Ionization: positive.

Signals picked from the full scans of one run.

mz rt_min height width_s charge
398.762 10.61 1.2e5 2 2
813.678 10.61 1.2e5 2 1
705.590 10.61 1.2e5 2 1
504.344 10.61 1.0e5 2 1
603.534 10.61 7.9e4 2 1
724.519 10.61 6.4e4 2 -
772.614 10.61 6.4e4 2 1
752.555 10.61 6.1e4 2 -
411.770 10.61 5.4e4 2 2
464.747 10.61 5.3e4 2 2
321.209 10.61 4.8e4 2 1
184.072 10.61 4.6e4 2 -
371.264 10.61 4.4e4 2 2
750.535 10.61 4.3e4 2 1
506.358 10.61 4.1e4 2 1
763.604 10.61 4.1e4 2 -
577.516 10.61 4.0e4 3 1
392.779 10.61 3.1e4 2 -
362.236 10.61 3.0e4 3 1
700.524 10.61 2.9e4 2 -
702.540 10.61 2.9e4 2 -
426.320 10.61 2.8e4 2 2
319.194 10.61 2.7e4 2 1
716.521 10.61 2.4e4 2 1
424.777 10.61 2.3e4 2 -
720.580 10.61 2.0e4 2 1
601.513 10.61 2.0e4 2 1
139.987 10.61 2.9e5 3 -
141.984 10.61 1.1e5 2 -
230.889 10.61 6.1e4 2 -
271.916 10.61 5.9e4 2 -
718.552 10.61 4.0e4 2 -
627.532 10.61 3.2e4 3 1
247.891 10.61 3.0e4 8 -
372.270 10.61 2.7e4 3 2
100.956 10.61 2.3e4 3 -
575.501 10.61 2.2e4 2 1
98.961 10.62 5.6e4 3 -
407.755 10.62 2.6e4 2 -
137.987 10.62 9.8e4 5 1
